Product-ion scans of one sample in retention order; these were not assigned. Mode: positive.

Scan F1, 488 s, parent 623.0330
287.9335 41
289.9308 46
331.9461 107
351.9525 86
353.9453 52
393.9637 167
395.9609 43
413.9705 107
415.9635 75
455.9818 145
457.9825 56
475.9908 204
477.9844 344
540.0049 642
541.0065 77
558.0171 281
620.5770 40
623.0331 999

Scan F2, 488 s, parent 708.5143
185.0879 71
439.1994 127
495.2641 530
496.2660 184
551.3275 684
552.3336 236
553.3345 56
585.5588 97
607.3918 607
608.3920 226
609.3970 79
663.4551 425
663.5918 67
664.4560 214
704.6347 163
705.6413 999
706.5282 74
706.6408 653

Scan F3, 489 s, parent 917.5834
551.2642 999
552.2689 549
553.2728 136
554.2780 29
579.2596 37
607.2542 57
637.3020 28
638.2751 56
639.2818 428
640.2850 185
641.2891 47
830.5750 96
831.5775 52
885.5529 38
915.6011 38
917.5837 529

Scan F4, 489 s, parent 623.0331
269.9233 55
331.9451 114
351.9520 70
353.9487 39
393.9630 121
413.9703 109
415.9649 108
455.9824 126
457.9759 48
475.9889 182
477.9856 314
478.9821 44
540.0035 869
541.0087 119
558.0148 225
619.5991 51
620.5830 100
623.0318 999

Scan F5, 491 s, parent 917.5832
551.2635 999
552.2677 601
553.2723 139
554.2762 24
579.2585 50
607.2532 57
608.2602 23
637.3000 23
638.2769 53
639.2826 496
640.2853 196
641.2892 52
830.5732 113
831.5773 55
885.5565 38
886.5554 20
915.5997 47
917.5829 547

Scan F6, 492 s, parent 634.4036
100.0821 40
156.1179 44
210.1315 57
224.1492 52
225.0576 241
226.0593 44
232.1170 75
239.0742 237
329.1429 46
352.1669 362
353.1650 76
366.1792 113
479.2683 289
598.5004 107
631.5969 50
632.4664 35
632.6085 197
634.4050 999

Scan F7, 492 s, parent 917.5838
551.2639 999
552.2683 538
553.2731 144
554.2784 26
579.2582 42
607.2561 57
608.2579 27
637.3011 28
638.2770 46
639.2814 452
640.2853 172
641.2888 33
830.5724 95
831.5757 58
885.5566 31
915.6035 48
917.5823 542

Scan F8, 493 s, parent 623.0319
289.9305 56
331.9429 99
351.9525 59
393.9626 152
395.9563 39
413.9716 101
415.9664 100
455.9836 167
457.9796 53
475.9901 129
477.9831 300
540.0034 719
541.0058 100
558.0140 212
559.0164 49
619.6029 37
620.5796 77
623.0291 999

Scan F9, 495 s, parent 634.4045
197.0596 36
210.1316 95
221.1011 35
224.1499 43
225.0583 342
232.1117 41
239.0733 157
352.1648 313
353.1706 37
366.1815 119
479.2701 305
480.2747 98
598.5007 145
599.5128 44
631.5599 43
632.3942 35
632.6088 194
634.4050 999

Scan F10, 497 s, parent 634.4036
105.0420 42
156.1167 41
210.1312 215
224.1473 48
225.0574 434
226.0576 42
239.0755 163
352.1656 312
353.1674 86
366.1825 170
479.2675 299
480.2755 74
481.2714 41
598.5032 149
631.5532 58
631.6311 43
632.6146 252
634.4045 999

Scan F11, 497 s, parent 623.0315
269.9230 47
289.9300 55
331.9424 97
351.9528 68
393.9660 183
395.9629 43
413.9705 123
415.9649 122
455.9817 150
457.9793 73
475.9915 162
477.9839 277
540.0054 740
541.0056 107
558.0153 245
619.5908 44
620.5740 48
623.0308 999

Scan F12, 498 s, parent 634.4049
105.0415 39
210.1310 122
224.1480 37
225.0578 265
226.0685 42
232.1149 70
235.1188 32
239.0740 210
307.1393 32
352.1657 233
353.1646 53
366.1808 126
479.2708 254
480.2700 106
598.4987 63
631.5720 68
632.6126 142
634.4038 999

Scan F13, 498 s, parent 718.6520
181.0692 16
255.1018 14
599.5737 38
600.5802 25
601.5170 16
654.6137 22
655.6350 13
656.6204 15
661.5309 21
677.6017 14
682.4547 31
684.4453 19
715.5988 44
715.6775 30
716.4604 14
716.6306 154
716.7086 35
718.6514 999

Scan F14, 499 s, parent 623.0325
269.9244 51
289.9328 73
331.9452 69
351.9533 73
393.9645 179
413.9706 90
415.9678 136
455.9847 120
457.9803 56
475.9923 135
477.9870 341
540.0034 813
541.0082 94
558.0157 289
559.0206 46
620.5809 96
621.5309 44
623.0324 999

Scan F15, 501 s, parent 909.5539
537.2214 46
555.2356 73
556.2447 23
581.2157 147
582.2154 48
587.2672 58
588.2651 28
599.2285 28
613.2433 50
614.2423 25
631.2529 999
632.2571 460
633.2565 86
909.5553 699

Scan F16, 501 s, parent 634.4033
124.9945 74
156.1172 68
210.1325 146
225.0574 488
226.0594 74
232.1184 59
237.0957 53
239.0731 200
295.1398 50
352.1667 374
353.1686 110
366.1817 96
479.2708 435
480.2708 98
598.4996 119
631.6070 63
632.6119 282
634.4041 999

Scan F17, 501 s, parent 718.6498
105.0406 16
123.0171 12
137.0331 20
599.5827 38
600.5759 25
601.5334 13
654.6207 15
656.6204 13
676.6010 33
677.6062 25
683.4544 20
715.5424 14
715.6257 25
715.6799 15
716.6348 136
716.7009 38
718.6525 999

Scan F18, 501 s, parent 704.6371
123.0155 21
193.0674 29
265.0906 17
329.1530 20
406.3415 16
543.5114 19
585.5622 44
586.5726 19
662.5882 37
663.5984 21
701.4682 15
701.5933 58
701.6530 38
702.4224 18
702.4824 17
702.6156 92
702.6708 57
704.6360 999

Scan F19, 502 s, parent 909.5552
537.2225 53
555.2365 99
556.2372 43
558.2239 20
571.2213 22
581.2155 139
582.2182 80
587.2660 78
588.2709 28
599.2283 40
600.2274 25
613.2416 113
614.2483 25
631.2533 999
632.2576 426
633.2617 89
909.5542 683

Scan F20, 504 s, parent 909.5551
537.2258 39
555.2327 98
556.2386 27
572.2348 30
581.2128 124
582.2174 58
587.2637 70
599.2267 36
613.2446 81
614.2380 25
631.2520 999
632.2556 366
633.2589 77
636.2889 27
909.5536 687

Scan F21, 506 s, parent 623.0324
125.9652 38
290.9177 47
331.9418 71
351.9541 63
393.9657 110
394.3393 65
413.9695 94
415.9682 77
455.9813 124
457.9847 42
475.9910 154
477.9844 235
540.0044 736
541.0082 103
558.0115 218
619.6002 40
620.5762 72
623.0325 999

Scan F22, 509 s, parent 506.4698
123.0149 13
134.0733 11
197.0606 13
293.1616 12
322.2448 14
323.2454 10
335.1715 10
361.2221 8
364.2972 13
379.2086 10
434.3728 130
435.3770 51
436.3787 8
447.2663 9
503.4139 11
506.4690 999

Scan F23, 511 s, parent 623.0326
287.9350 45
331.9471 81
351.9507 68
353.9486 48
393.9634 127
394.3401 142
413.9712 107
415.9656 145
455.9829 142
457.9792 55
475.9896 193
477.9840 322
540.0034 724
541.0050 84
558.0151 238
620.5376 44
620.5734 80
623.0312 999

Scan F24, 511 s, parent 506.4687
123.0132 7
181.0620 8
221.0983 7
322.2421 24
335.1734 10
336.1732 8
364.2934 15
379.3093 7
434.3725 117
435.3775 56
436.3806 9
503.2925 8
503.3553 14
503.4025 8
504.2920 7
504.4084 8
504.4527 13
506.4693 999

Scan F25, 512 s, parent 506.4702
134.0745 6
193.0623 7
207.0845 7
235.1165 7
246.2056 9
277.1311 8
322.2421 15
335.1775 11
364.2909 6
378.3104 9
434.3726 126
435.3770 54
436.3816 7
437.1901 9
503.3652 17
504.2906 7
504.3658 8
506.4694 999

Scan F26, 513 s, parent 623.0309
282.2096 63
331.9471 89
351.9560 57
393.9643 180
394.3392 152
395.3471 56
395.9590 60
413.9729 110
415.9695 115
455.9842 166
457.9779 59
475.9878 236
477.9869 345
540.0049 849
541.0080 92
558.0172 268
620.5873 64
623.0327 999

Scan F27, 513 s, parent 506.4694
165.0656 5
209.0613 5
210.1095 7
279.1450 6
306.2184 6
322.2393 13
323.2476 5
348.2499 6
364.2919 10
434.3719 129
435.3773 60
436.3796 11
503.3532 10
504.2955 5
504.4496 12
506.4699 999

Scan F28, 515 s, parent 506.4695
123.0164 8
134.0721 10
193.0648 8
322.2417 12
364.2960 12
378.3116 5
434.3731 146
435.3773 46
436.3841 12
503.2867 6
503.3727 6
504.4533 17
506.4699 999

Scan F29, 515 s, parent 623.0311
289.9312 51
331.9445 82
351.9529 89
393.9655 172
394.3416 102
413.9718 119
415.9665 100
455.9810 130
457.9803 67
475.9922 168
477.9867 338
540.0048 783
541.0051 97
558.0143 258
559.0187 55
620.5472 57
620.5753 80
623.0323 999

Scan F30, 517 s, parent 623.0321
289.9318 68
331.9439 96
351.9527 97
393.9644 205
394.3418 67
413.9705 136
415.9640 131
455.9823 139
457.9799 51
475.9942 180
477.9863 289
540.0038 932
541.0075 137
558.0161 300
559.0109 62
619.5974 64
620.5797 57
623.0311 999

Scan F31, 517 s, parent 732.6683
400.2784 19
408.2066 26
495.4159 20
599.5801 23
613.5915 49
614.6081 19
615.5327 28
642.6196 14
670.6436 16
690.6082 24
700.5264 20
729.5865 32
729.6576 31
730.3270 43
730.6494 131
730.7259 38
732.6668 999

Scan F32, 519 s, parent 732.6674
195.0823 20
197.0553 19
237.0962 19
611.5672 20
613.5965 57
614.5928 37
646.3158 20
690.6187 23
691.6294 24
729.5762 20
729.6277 32
729.6849 19
730.3242 53
730.4117 19
730.5972 48
730.6511 186
730.7289 46
732.6678 999

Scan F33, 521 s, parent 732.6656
197.0603 16
251.1177 17
273.1782 17
311.1356 14
444.1838 14
573.4908 18
613.5967 45
614.6060 26
668.6416 18
690.6188 20
691.6216 22
729.5787 27
729.6340 41
730.3260 29
730.6499 137
732.6671 999

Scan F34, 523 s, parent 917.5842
551.2639 999
552.2686 541
553.2704 134
579.2595 76
580.2675 41
607.2523 93
608.2585 33
637.3025 40
638.2758 53
639.2838 523
640.2845 200
641.2903 42
830.5732 104
831.5802 66
885.5544 67
886.5591 48
915.6041 74
917.5833 668

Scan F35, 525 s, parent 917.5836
551.2645 999
552.2694 514
553.2751 137
579.2625 96
580.2617 61
606.2473 32
607.2533 97
637.3041 59
638.2723 61
639.2824 517
640.2856 232
641.2939 46
830.5726 125
831.5820 41
885.5594 78
886.5633 63
915.6027 79
917.5825 662

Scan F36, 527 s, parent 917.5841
551.2646 999
552.2703 640
553.2743 145
579.2602 126
580.2585 56
607.2540 120
637.3036 60
638.2825 71
639.2832 617
640.2836 280
641.2835 69
830.5708 111
831.5742 70
885.5582 81
886.5546 67
887.5635 45
915.6059 125
917.5821 783

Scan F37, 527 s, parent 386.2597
124.0600 42
255.1071 39
384.2820 41
386.2603 999

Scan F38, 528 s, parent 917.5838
551.2639 999
552.2695 599
553.2714 139
579.2590 168
580.2654 93
607.2557 126
608.2559 55
637.3027 111
638.2838 48
639.2845 615
640.2848 331
641.2910 60
830.5768 88
831.5782 53
885.5580 128
886.5626 50
915.6031 149
917.5825 862

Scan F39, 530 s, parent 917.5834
551.2631 999
552.2678 644
553.2706 174
565.2447 57
579.2590 188
580.2624 101
607.2552 150
608.2527 57
637.2991 117
638.2771 71
639.2825 636
640.2843 260
641.2947 73
830.5717 110
885.5613 151
886.5577 63
915.5999 179
917.5843 899

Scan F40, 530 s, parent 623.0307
289.9361 64
331.9424 124
351.9579 53
393.9658 217
395.9595 48
413.9705 152
415.9669 84
455.9834 153
475.9926 173
477.9828 351
478.9835 47
540.0043 906
541.0071 128
558.0140 262
619.5984 53
620.5769 51
621.3970 41
623.0317 999

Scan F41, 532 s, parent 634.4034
156.1154 46
197.0586 53
209.0620 36
210.1323 70
225.0579 438
232.1138 46
239.0756 113
352.1629 324
353.1670 100
366.1808 116
479.2697 253
480.2764 38
598.5023 62
631.5089 39
631.5457 41
632.3916 41
632.6100 252
634.4031 999

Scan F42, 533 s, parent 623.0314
125.9647 69
269.9208 47
289.9311 67
291.9294 50
331.9464 72
351.9519 83
393.9643 176
413.9721 169
415.9662 129
455.9829 203
475.9879 186
477.9871 354
540.0042 802
541.0052 94
558.0174 278
619.5953 41
620.5848 65
623.0317 999

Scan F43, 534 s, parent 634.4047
105.0426 71
123.0165 33
210.1297 123
225.0575 382
226.0621 33
232.1167 60
239.0739 120
283.1024 28
352.1638 446
353.1644 54
354.1722 31
366.1826 81
479.2685 283
480.2751 37
515.4812 43
631.5987 33
632.6102 223
634.4052 999

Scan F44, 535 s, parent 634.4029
123.0152 39
210.1320 157
221.0973 37
224.1471 37
225.0564 412
226.0598 62
232.1174 59
239.0769 134
352.1646 399
366.1807 108
394.3414 38
479.2689 283
480.2815 65
598.4988 39
631.5844 45
632.5184 40
632.6114 242
634.4041 999

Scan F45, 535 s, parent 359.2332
357.2531 51
359.2344 999

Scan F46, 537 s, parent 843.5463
503.2420 402
504.2457 147
505.2385 33
521.2534 85
522.2535 33
564.2371 27
565.2434 999
566.2480 353
567.2463 79
843.5464 117

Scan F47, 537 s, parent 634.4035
156.1167 53
197.0591 45
210.1321 129
224.1490 48
225.0583 473
226.0609 57
232.1156 51
239.0757 172
255.1090 58
352.1643 452
353.1711 141
366.1820 108
394.3326 48
479.2708 220
480.2751 96
631.5813 68
632.6092 248
634.4051 999

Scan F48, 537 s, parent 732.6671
122.0702 26
237.0953 23
321.1643 19
365.1889 15
400.2745 17
419.2037 17
555.4730 16
613.5936 65
614.5873 26
615.5421 19
690.6208 31
729.5943 26
730.3303 36
730.6545 170
732.6697 999

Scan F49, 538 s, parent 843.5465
181.0647 22
503.2399 530
504.2457 133
505.2521 33
521.2521 140
522.2563 30
564.2275 24
565.2421 999
566.2468 402
567.2485 87
843.5452 205

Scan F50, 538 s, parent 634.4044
123.0139 31
156.1145 35
210.1313 165
224.1495 48
225.0579 246
226.0627 71
239.0732 166
352.1638 416
353.1652 102
366.1826 119
367.1890 41
479.2693 252
480.2716 90
631.5922 70
632.3755 30
632.5270 65
632.6097 275
634.4041 999

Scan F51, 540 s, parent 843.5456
503.2418 460
504.2444 163
505.2502 36
521.2549 107
522.2512 34
565.2423 999
566.2485 408
567.2518 70
841.6931 20
843.5458 120

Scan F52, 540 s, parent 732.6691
123.0143 20
158.9394 13
386.2607 20
493.2694 13
613.5914 42
614.5964 46
615.5338 20
668.6343 18
690.6183 43
692.6334 18
729.6248 24
730.3319 20
730.5173 16
730.6458 100
730.7015 35
730.7877 14
732.6682 999

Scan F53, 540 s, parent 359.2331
149.0314 51
359.2336 999

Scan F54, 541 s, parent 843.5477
503.2422 472
504.2444 147
505.2481 24
521.2540 145
522.2547 22
564.2366 25
565.2423 999
566.2444 427
567.2513 83
840.6845 23
843.5435 124

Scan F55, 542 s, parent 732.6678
144.0571 14
226.9358 15
237.0901 14
293.1652 16
323.1353 14
411.1966 16
573.4838 16
613.5886 54
614.5884 33
615.5334 41
615.5983 13
690.6190 32
729.5285 19
729.6036 34
729.6960 19
730.3275 21
730.6487 148
732.6682 999

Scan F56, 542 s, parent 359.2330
359.2312 999

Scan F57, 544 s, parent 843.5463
503.2415 482
504.2445 152
505.2479 25
521.2492 98
522.2581 30
564.2403 29
565.2433 999
566.2461 395
567.2513 89
843.5487 152

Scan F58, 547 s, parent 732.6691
122.0714 13
215.1233 13
613.5975 42
614.5982 19
615.5302 39
615.5878 26
690.6240 14
691.6259 15
692.6016 14
729.5937 19
729.6462 40
730.3368 30
730.6449 126
732.6686 999

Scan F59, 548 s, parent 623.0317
289.9329 53
331.9422 79
351.9499 64
393.9635 167
413.9705 115
415.9655 81
455.9818 137
457.9757 48
475.9893 147
477.9856 300
540.0030 784
541.0085 67
558.0132 291
620.5928 56
623.0321 999

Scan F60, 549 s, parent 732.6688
181.0614 18
351.1931 12
573.4966 13
586.5536 19
611.5602 15
613.5894 52
614.5911 29
668.6295 16
690.6179 18
729.6426 32
730.3298 29
730.6455 153
732.6663 999

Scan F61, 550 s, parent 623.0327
289.9308 64
329.9450 50
331.9434 118
351.9516 65
353.9460 55
393.9644 193
395.9601 53
413.9726 132
415.9656 137
455.9828 214
457.9806 47
475.9886 154
477.9864 349
478.9828 60
540.0035 826
541.0073 70
558.0157 274
623.0312 999

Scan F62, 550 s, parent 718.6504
105.0424 13
193.0632 11
267.1067 14
309.1577 15
351.1726 12
393.1820 11
599.5728 46
600.5770 24
676.6007 21
677.6116 22
678.5972 14
715.6261 26
715.7145 18
716.6328 114
716.7098 35
718.6509 999

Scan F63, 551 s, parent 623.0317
289.9325 75
290.9172 51
331.9452 110
351.9530 107
353.9494 52
393.9637 209
413.9708 122
415.9669 156
455.9830 180
457.9803 71
475.9896 204
477.9872 363
478.9840 52
540.0034 884
541.0073 101
558.0151 310
619.6010 58
623.0321 999

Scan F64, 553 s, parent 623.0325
269.9264 73
287.9364 67
289.9333 68
309.9426 60
331.9456 104
351.9519 84
373.9565 60
393.9644 269
413.9736 131
415.9665 137
455.9832 191
457.9766 58
475.9913 178
477.9853 377
540.0046 853
541.0062 125
558.0129 283
623.0314 999

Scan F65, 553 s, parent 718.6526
165.0712 16
195.0812 17
197.0598 16
295.1430 12
329.1496 14
599.5762 29
600.5805 27
628.6094 14
670.4107 18
676.6031 31
677.6063 29
678.6031 16
715.6179 35
715.6777 19
716.6339 113
718.6528 999

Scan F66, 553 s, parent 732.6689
105.0411 15
121.0387 12
123.0137 16
158.9415 13
181.0694 16
237.0880 14
251.1099 14
323.1364 13
613.5919 49
614.5916 35
615.5419 16
690.6216 27
729.6351 49
729.7197 19
730.6437 117
732.6665 999

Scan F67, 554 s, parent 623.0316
269.9261 35
289.9313 61
331.9447 107
333.9392 37
351.9523 74
393.9644 199
395.9569 39
413.9716 118
415.9663 149
455.9828 194
457.9784 65
475.9895 188
477.9850 346
540.0044 867
541.0084 103
558.0153 286
559.0181 42
623.0307 999

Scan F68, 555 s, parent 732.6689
119.0612 17
255.1067 13
319.1079 13
423.1982 15
613.5928 35
615.5292 14
642.6169 12
690.6168 23
691.6292 27
729.6333 31
730.6559 100
732.6675 999

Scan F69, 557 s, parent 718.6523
137.0268 15
156.1207 21
158.9483 17
309.1223 14
600.5834 14
601.5231 16
674.5795 17
676.6000 30
677.6105 30
715.6270 40
716.6489 95
718.6507 999

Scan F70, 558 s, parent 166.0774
83.0289 122
107.0324 191
120.0548 63
124.0606 999
125.0497 82
148.0631 52
164.0968 58

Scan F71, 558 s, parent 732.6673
81.0423 13
105.0404 21
122.0712 18
156.1151 14
226.9370 27
383.1968 13
613.5936 36
614.5924 24
615.5402 25
690.6221 23
691.6314 12
694.6427 13
729.5980 19
729.6443 25
729.7345 17
730.6628 64
730.7209 56
732.6672 999

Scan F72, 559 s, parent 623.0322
125.9659 33
269.9239 38
289.9305 57
291.9271 33
331.9427 74
351.9512 63
353.9474 47
393.9641 168
413.9714 124
415.9675 86
455.9836 157
457.9792 55
475.9918 186
477.9860 302
540.0041 741
541.0058 90
558.0151 234
623.0313 999

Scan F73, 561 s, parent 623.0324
287.9361 35
289.9322 50
290.9154 37
291.9275 33
331.9442 93
351.9520 63
353.9482 42
393.9637 189
413.9715 113
415.9672 105
455.9834 151
457.9798 51
475.9919 172
477.9859 316
540.0042 777
541.0084 92
558.0157 259
623.0314 999

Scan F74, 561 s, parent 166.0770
83.0284 151
97.0476 35
107.0321 76
109.0500 47
123.0672 95
124.0609 999
125.0465 46
126.0470 35
148.0632 150
149.0496 43
166.0770 51

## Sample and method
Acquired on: impact HD
Study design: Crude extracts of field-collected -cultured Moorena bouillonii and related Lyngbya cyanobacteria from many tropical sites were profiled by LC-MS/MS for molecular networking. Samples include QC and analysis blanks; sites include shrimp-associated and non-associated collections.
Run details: run type: pooled QC
Data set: Moorena bouillonii extracts
Keywords: Cyanobacterium, Moorena bouillonii
MassIVE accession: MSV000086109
